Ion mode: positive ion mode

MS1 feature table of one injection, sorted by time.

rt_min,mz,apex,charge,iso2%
17.61,416.317,4.6e1,-,-
17.61,682.616,1.3e2,-,-
17.61,472.392,7.1e1,-,-
17.61,398.369,6.6e1,-,-
17.62,429.320,1.3e2,-,-
17.62,498.503,1.2e2,-,-
17.62,217.109,1.1e2,-,-
17.62,595.478,9.7e1,-,-
17.62,675.521,9.1e1,-,-
17.62,470.461,9.1e1,-,-
17.62,700.675,8.7e1,-,-
17.62,527.539,7.6e1,-,-
17.62,457.349,6.9e1,-,-
17.62,777.572,6.8e1,-,-
17.62,761.604,6.4e1,-,-
17.62,695.603,6.3e1,-,-
17.63,584.508,1.7e2,-,-
17.63,487.383,1.7e2,-,-
17.63,313.240,9.5e1,-,-
17.63,680.698,8.4e1,-,-
17.63,663.465,8.2e1,-,-
17.63,371.281,8.0e1,-,-
17.63,645.504,7.9e1,-,-
17.63,471.364,7.8e1,-,-
17.63,561.400,6.4e1,-,-
17.63,528.556,5.9e1,-,-
17.64,613.528,1.6e2,-,-
17.64,273.172,1.3e2,-,-
17.64,733.569,1.1e2,-,-
17.64,540.450,1.1e2,-,-
17.64,541.553,8.7e1,-,-
17.64,719.564,7.6e1,-,-
17.64,402.298,6.9e1,-,-
17.64,444.355,6.8e1,-,-
17.64,679.688,6.5e1,-,-
17.64,605.445,6.5e1,-,-
17.64,532.358,6.4e1,-,-
17.64,427.405,5.9e1,-,-
17.64,505.329,5.9e1,-,-
17.65,612.535,1.6e2,-,-
17.65,475.395,1.6e2,-,-
17.65,643.569,1.2e2,-,-
17.65,533.364,1.0e2,-,-
17.65,486.396,8.8e1,-,-
17.65,458.367,6.4e1,-,-
17.65,813.637,4.9e1,-,-
17.65,229.146,4.8e1,-,-
17.66,573.502,1.6e2,-,-
17.66,459.352,1.4e2,-,-
17.66,447.362,1.2e2,-,-
17.66,675.531,9.5e1,-,-
17.66,737.600,9.1e1,-,-
17.66,457.356,7.3e1,-,-
17.66,588.390,6.8e1,-,-
17.66,577.391,6.7e1,-,-
17.66,928.736,4.3e1,-,-
17.67,712.620,1.4e2,-,-
17.67,692.688,1.3e2,-,-
17.67,658.505,9.9e1,-,-
17.67,675.656,9.3e1,-,-
17.67,732.729,5.9e1,-,-
17.67,934.736,4.4e1,-,-
17.67,714.636,1.5e2,-,-
17.67,702.537,1.2e2,-,-
17.67,637.643,1.1e2,-,-
17.67,701.546,1.1e2,-,-
17.67,482.831,6.1e1,-,-
17.68,507.463,1.7e2,-,-
17.68,473.373,1.6e2,-,-
17.68,581.577,1.5e2,-,-
17.68,671.584,1.4e2,-,-
17.68,409.355,1.4e2,-,-
17.68,582.472,1.1e2,-,-
17.68,393.320,9.2e1,-,-
17.68,583.595,8.9e1,-,-
17.68,718.711,8.9e1,-,-
17.68,470.474,8.6e1,-,-
17.68,412.393,7.9e1,-,-
17.68,442.435,6.9e1,-,-
17.68,701.667,6.6e1,-,-
17.68,418.334,6.1e1,-,-
17.68,801.617,6.0e1,-,-
17.68,785.632,5.6e1,-,-
17.69,476.418,1.7e2,-,-
17.69,499.405,1.4e2,-,-
17.69,623.622,1.4e2,-,-
17.69,702.678,1.1e2,-,-
17.69,555.455,1.1e2,-,-
17.69,486.406,9.3e1,-,-
17.69,790.620,6.6e1,-,-
17.69,513.521,5.7e1,-,-
17.70,557.466,1.7e2,-,-
17.70,424.376,1.6e2,-,-
17.70,621.605,1.6e2,-,-
17.70,501.412,1.3e2,-,-
17.70,669.585,1.3e2,-,-
17.70,462.403,1.2e2,-,-
17.70,666.677,1.2e2,1,-
17.70,469.441,1.0e2,-,-
17.70,625.635,9.1e1,-,-
